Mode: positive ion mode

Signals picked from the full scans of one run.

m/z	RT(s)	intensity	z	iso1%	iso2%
648.5	1212	2.5e2	-	-	-
351.3	1212	2.7e2	-	-	-
641.5	1214	3.7e2	-	-	-
145.0	1215	2.6e2	-	-	-
648.5	1215	3.1e2	-	-	-
647.5	1216	6.0e2	-	-	-
648.5	1218	3.2e2	-	-	-
587.5	1219	2.3e2	-	-	-
162.1	1219	2.8e2	-	-	-
648.5	1220	2.6e2	-	-	-
112.0	1220	2.9e2	-	-	-
615.6	1222	2.5e2	-	-	-
648.5	1223	2.7e2	-	-	-
123.1	1225	3.8e2	-	-	-
593.6	1225	3.0e2	-	-	-
145.0	1226	2.5e2	-	-	-
112.0	1226	2.5e2	-	-	-
615.6	1227	3.0e2	-	-	-
183.0	1227	3.2e2	-	-	-
123.1	1228	3.2e2	-	-	-
162.1	1229	2.7e2	-	-	-
536.2	1230	2.9e2	-	-	-
615.6	1230	3.0e2	-	-	-
615.6	1232	2.8e2	-	-	-
615.6	1234	2.8e2	-	-	-
162.1	1234	2.7e2	-	-	-
145.0	1234	2.4e2	-	-	-
593.6	1236	2.7e2	-	-	-
537.5	1237	3.3e2	-	-	-
123.1	1237	3.8e2	-	-	-
145.0	1237	2.4e2	-	-	-
593.6	1238	2.7e2	-	-	-
615.6	1240	3.3e2	-	-	-
593.6	1240	2.6e2	-	-	-
187.0	1241	2.4e2	-	-	-
162.1	1241	2.6e2	-	-	-
123.1	1243	4.1e2	-	-	-
409.2	1244	3.6e2	-	-	-
615.6	1244	2.9e2	-	-	-
162.1	1244	2.4e2	-	-	-
187.0	1245	2.4e2	-	-	-
567.6	1246	2.5e2	-	-	-
339.3	1246	7.4e2	-	-	-
641.5	1246	7.8e2	1	45	-
589.6	1246	2.8e2	-	-	-
615.6	1247	2.6e2	-	-	-
140.0	1248	2.7e2	-	-	-
565.6	1248	2.5e3	-	-	-
567.6	1249	2.4e2	-	-	-
162.1	1249	2.3e2	-	-	-
615.6	1250	2.4e2	-	-	-
589.6	1251	2.8e2	-	-	-
603.5	1251	2.9e2	-	-	-
431.4	1252	3.4e2	-	-	-
537.5	1252	3.0e2	-	-	-
123.1	1252	4.0e2	-	-	-
140.0	1253	2.7e2	-	-	-
123.1	1254	4.4e2	-	-	-
567.6	1254	2.5e2	-	-	-
150.1	1255	2.4e2	-	-	-
615.6	1255	2.7e2	-	-	-
589.6	1255	3.1e2	-	-	-
647.5	1256	2.5e2	-	-	-
603.5	1256	3.1e2	-	-	-
567.6	1256	2.6e2	-	-	-
183.0	1256	2.7e2	-	-	-
108.1	1256	2.4e2	-	-	-
566.6	1257	1.1e3	-	-	-
123.1	1257	4.7e2	-	-	-
615.6	1257	2.5e2	-	-	-
603.5	1257	3.0e2	-	-	-
339.3	1257	2.8e2	-	-	-
537.5	1258	2.9e2	-	-	-
627.5	1258	2.7e2	-	-	-
627.5	1259	3.0e2	-	-	-
589.6	1259	3.3e2	-	-	-
574.5	1259	6.3e2	-	-	-
575.5	1259	4.5e2	-	-	-
183.0	1260	3.1e2	-	-	-
596.5	1260	3.5e2	-	-	-
567.6	1260	2.6e2	-	-	-
603.5	1260	2.3e2	-	-	-
123.1	1261	4.0e2	-	-	-
588.6	1262	1.2e3	-	-	-
603.5	1262	2.6e2	-	-	-
587.5	1262	3.0e3	-	-	-
123.1	1262	4.0e2	-	-	-
559.5	1263	4.3e2	-	-	-
603.5	1264	2.7e2	-	-	-
108.1	1264	2.8e2	-	-	-
537.5	1265	2.7e2	-	-	-
123.1	1266	4.5e2	-	-	-
381.4	1266	4.8e2	-	-	-
111.0	1266	3.0e2	-	-	-
183.0	1266	2.9e2	-	-	-
145.0	1266	2.9e2	-	-	-
589.6	1266	2.4e2	-	-	-
603.5	1267	2.5e2	-	-	-
183.0	1269	2.7e2	-	-	-
123.1	1269	4.4e2	-	-	-
537.5	1269	2.9e2	-	-	-
145.0	1271	2.9e2	-	-	-
123.1	1271	4.7e2	-	-	-
162.1	1275	2.5e2	-	-	-
108.1	1276	2.5e2	-	-	-
150.1	1276	2.7e2	-	-	-
108.1	1277	2.3e2	-	-	-
123.1	1277	5.0e2	-	-	-
537.5	1278	3.0e2	-	-	-
123.1	1279	4.1e2	-	-	-
426.3	1279	3.4e2	-	-	-
425.3	1280	9.0e2	-	-	-
108.1	1281	2.7e2	-	-	-
537.5	1281	3.0e2	-	-	-
150.1	1282	2.5e2	-	-	-
592.5	1283	2.3e2	-	-	-
591.5	1283	5.6e2	-	-	-
123.1	1284	5.1e2	-	-	-
150.1	1285	2.6e2	-	-	-
123.1	1285	5.3e2	-	-	-
183.0	1285	2.4e2	-	-	-
162.1	1287	2.6e2	-	-	-
150.1	1287	2.3e2	-	-	-
183.0	1289	2.4e2	-	-	-
150.1	1291	2.8e2	-	-	-
123.1	1291	6.1e2	-	-	-
111.0	1291	2.3e2	-	-	-
150.1	1292	2.4e2	-	-	-
162.1	1292	2.7e2	-	-	-
537.5	1292	2.8e2	-	-	-
108.1	1293	2.5e2	-	-	-
123.1	1293	5.8e2	-	-	-
338.3	1295	1.1e3	-	-	-
339.3	1295	2.9e2	-	-	-
150.1	1295	2.5e2	-	-	-
391.3	1296	3.2e2	-	-	-
537.5	1296	2.7e2	-	-	-
123.1	1296	5.1e2	-	-	-
537.5	1298	2.8e2	-	-	-
108.1	1298	2.4e2	-	-	-
108.1	1299	2.4e2	-	-	-
123.1	1299	5.0e2	-	-	-
150.1	1299	2.5e2	-	-	-
537.5	1300	2.6e2	-	-	-
425.3	1300	5.7e3	1	35	-
427.3	1300	4.0e2	-	-	-
123.1	1302	4.9e2	-	-	-
617.5	1302	4.4e2	-	-	-
123.1	1306	5.3e2	-	-	-
162.1	1307	2.4e2	-	-	-
537.5	1309	2.4e2	-	-	-
162.1	1310	2.5e2	-	-	-
123.1	1311	5.6e2	-	-	-
537.5	1312	2.5e2	-	-	-
123.1	1314	5.6e2	-	-	-
162.1	1314	2.4e2	-	-	-
339.3	1315	2.9e2	-	-	-
312.3	1316	5.6e2	-	-	-
123.1	1316	6.0e2	-	-	-
339.3	1317	2.4e2	-	-	-
